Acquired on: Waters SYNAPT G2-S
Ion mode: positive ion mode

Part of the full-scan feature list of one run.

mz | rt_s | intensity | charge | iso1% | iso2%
809.523 | 608 | 5.9e3 | - | - | -
777.993 | 608 | 5.6e3 | - | - | -
843.523 | 608 | 5.5e3 | - | - | -
795.907 | 608 | 4.9e3 | - | - | -
649.414 | 608 | 4.9e3 | - | - | -
788.489 | 611 | 1.2e4 | - | - | -
651.405 | 611 | 9.8e3 | - | - | -
817.517 | 611 | 7.8e3 | - | - | -
787.301 | 611 | 7.4e3 | - | - | -
685.257 | 611 | 6.6e3 | - | - | -
739.477 | 611 | 6.2e3 | - | - | -
779.496 | 611 | 4.6e3 | - | - | -
741.465 | 615 | 1.2e4 | - | - | -
702.446 | 615 | 1.0e4 | - | - | -
712.452 | 615 | 7.7e3 | - | - | -
816.519 | 615 | 7.2e3 | - | - | -
733.477 | 615 | 6.8e3 | - | - | -
755.977 | 615 | 5.3e3 | - | - | -
788.998 | 615 | 4.1e3 | - | - | -
680.417 | 620 | 9.9e3 | - | - | -
748.465 | 620 | 8.8e3 | - | - | -
703.441 | 620 | 8.4e3 | - | - | -
744.652 | 620 | 7.5e3 | - | - | -
770.681 | 620 | 7.5e3 | - | - | -
739.281 | 620 | 6.3e3 | - | - | -
732.655 | 620 | 5.8e3 | - | - | -
753.068 | 620 | 5.8e3 | - | - | -
721.466 | 620 | 5.8e3 | - | - | -
693.937 | 620 | 5.8e3 | - | - | -
728.451 | 620 | 5.5e3 | - | - | -
647.406 | 620 | 4.7e3 | - | - | -
769.491 | 624 | 7.5e3 | - | - | -
723.852 | 624 | 6.6e3 | - | - | -
682.420 | 624 | 6.2e3 | - | - | -
730.471 | 624 | 6.2e3 | - | - | -
715.046 | 624 | 6.2e3 | - | - | -
814.505 | 624 | 5.9e3 | - | - | -
793.004 | 624 | 5.8e3 | - | - | -
761.677 | 624 | 5.8e3 | - | - | -
722.860 | 624 | 5.6e3 | - | - | -
786.498 | 624 | 5.6e3 | - | - | -
839.537 | 624 | 5.4e3 | - | - | -
773.683 | 624 | 5.3e3 | - | - | -
715.246 | 624 | 4.8e3 | - | - | -
744.479 | 624 | 4.7e3 | - | - | -
704.604 | 624 | 4.6e3 | - | - | -
764.283 | 624 | 4.5e3 | - | - | -
689.925 | 624 | 4.0e3 | - | - | -
734.473 | 629 | 8.3e3 | 1 | 73 | -
742.481 | 629 | 7.6e3 | - | - | -
743.462 | 629 | 6.1e3 | - | - | -
765.481 | 629 | 5.7e3 | - | - | -
766.984 | 629 | 5.7e3 | - | - | -
726.655 | 629 | 4.7e3 | - | - | -
685.416 | 629 | 4.5e3 | - | - | -
772.302 | 629 | 4.2e3 | - | - | -
761.486 | 632 | 7.1e3 | - | - | -
818.522 | 632 | 6.7e3 | - | - | -
751.883 | 632 | 5.4e3 | - | - | -
760.470 | 632 | 5.3e3 | - | - | -
668.418 | 632 | 5.0e3 | - | - | -
705.250 | 632 | 4.7e3 | - | - | -
784.992 | 632 | 4.7e3 | - | - | -
696.274 | 632 | 4.6e3 | - | - | -
767.876 | 632 | 4.6e3 | - | - | -
758.488 | 632 | 4.5e3 | - | - | -
804.913 | 632 | 4.0e3 | - | - | -
758.565 | 637 | 2.3e4 | 1 | 48 | -
780.547 | 637 | 1.7e4 | 1 | 49 | -
796.510 | 637 | 1.1e4 | 1 | 51 | -
726.457 | 637 | 8.7e3 | - | - | -
734.271 | 637 | 6.8e3 | - | - | -
675.415 | 637 | 5.3e3 | - | - | -
774.979 | 637 | 5.3e3 | - | - | -
755.873 | 637 | 5.0e3 | - | - | -
675.248 | 637 | 5.0e3 | - | - | -
699.600 | 637 | 4.8e3 | - | - | -
849.534 | 637 | 4.6e3 | - | - | -
787.485 | 637 | 4.5e3 | - | - | -
717.650 | 637 | 4.5e3 | - | - | -
764.674 | 637 | 4.4e3 | - | - | -
682.431 | 637 | 4.2e3 | - | - | -
771.481 | 637 | 4.2e3 | - | - | -
650.408 | 641 | 5.4e3 | - | - | -
784.502 | 641 | 4.9e3 | - | - | -
767.678 | 641 | 4.7e3 | - | - | -
758.875 | 641 | 4.1e3 | - | - | -
657.910 | 641 | 3.9e3 | - | - | -
740.461 | 644 | 6.2e3 | - | - | -
805.507 | 644 | 5.2e3 | - | - | -
775.297 | 644 | 4.7e3 | - | - | -
750.067 | 644 | 4.7e3 | - | - | -
758.674 | 644 | 4.4e3 | - | - | -
707.856 | 644 | 4.1e3 | - | - | -
758.475 | 649 | 7.8e3 | - | - | -
692.427 | 649 | 5.5e3 | - | - | -
737.462 | 649 | 5.1e3 | - | - | -
787.507 | 649 | 4.8e3 | - | - | -
814.520 | 649 | 4.5e3 | - | - | -
672.428 | 649 | 4.2e3 | - | - | -
808.706 | 649 | 4.2e3 | - | - | -
848.528 | 649 | 4.1e3 | - | - | -
703.239 | 649 | 4.0e3 | - | - | -
740.473 | 653 | 6.4e3 | 2 | 51 | -
811.515 | 653 | 5.7e3 | - | - | -
801.510 | 653 | 4.9e3 | - | - | -
690.446 | 653 | 4.6e3 | - | - | -
748.470 | 658 | 5.9e3 | 2 | 57 | -
653.411 | 658 | 5.4e3 | - | - | -
720.652 | 658 | 4.5e3 | - | - | -
847.541 | 658 | 4.4e3 | - | - | -
731.464 | 661 | 5.4e3 | - | - | -
778.297 | 661 | 4.5e3 | - | - | -
670.416 | 661 | 4.1e3 | - | - | -
732.465 | 666 | 7.3e3 | - | - | -
732.262 | 666 | 4.7e3 | - | - | -
790.501 | 666 | 4.6e3 | - | - | -
703.432 | 666 | 4.4e3 | - | - | -
741.477 | 666 | 4.3e3 | - | - | -
828.519 | 666 | 4.3e3 | - | - | -
769.293 | 666 | 4.1e3 | - | - | -
711.439 | 666 | 4.0e3 | - | - | -
658.416 | 666 | 4.0e3 | 1 | 66 | -
757.477 | 670 | 5.0e3 | - | - | -
710.449 | 670 | 4.7e3 | - | - | -
731.275 | 673 | 4.2e3 | - | - | -
717.447 | 673 | 4.1e3 | - | - | -
725.470 | 678 | 4.5e3 | - | - | -
755.475 | 687 | 4.5e3 | - | - | -
685.432 | 702 | 7.6e3 | 1 | 57 | -
830.528 | 702 | 5.3e3 | - | - | -
124.087 | 793 | 1.3e4 | - | - | -
103.956 | 797 | 1.8e4 | - | - | -
144.982 | 797 | 1.0e4 | - | - | -
105.954 | 797 | 7.6e3 | - | - | -
146.980 | 797 | 4.4e3 | - | - | -
769.480 | 802 | 4.0e3 | - | - | -
806.564 | 805 | 2.6e4 | 1 | 44 | 27
760.583 | 805 | 9.8e3 | - | - | -
755.468 | 805 | 9.8e3 | - | - | -
747.465 | 805 | 9.4e3 | - | - | -
794.500 | 805 | 8.9e3 | - | - | -
697.433 | 805 | 8.4e3 | - | - | -
721.450 | 805 | 7.7e3 | - | - | -
684.430 | 805 | 7.0e3 | - | - | -
734.463 | 805 | 5.8e3 | - | - | -
821.517 | 805 | 5.7e3 | - | - | -
802.788 | 805 | 5.0e3 | - | - | -
791.495 | 805 | 5.0e3 | - | - | -
776.475 | 805 | 4.2e3 | - | - | -
759.573 | 805 | 4.2e3 | - | - | -
742.354 | 805 | 4.1e3 | - | - | -
141.959 | 814 | 1.2e4 | - | - | -
108.962 | 814 | 4.1e3 | - | - | -
113.964 | 818 | 6.2e4 | 1 | 5 | -
241.883 | 822 | 1.1e4 | 1 | 10 | -
213.888 | 822 | 7.6e3 | 1 | 16 | 26
184.885 | 822 | 4.6e3 | - | - | -
131.930 | 826 | 5.1e3 | - | - | -
137.988 | 842 | 2.4e4 | - | - | -
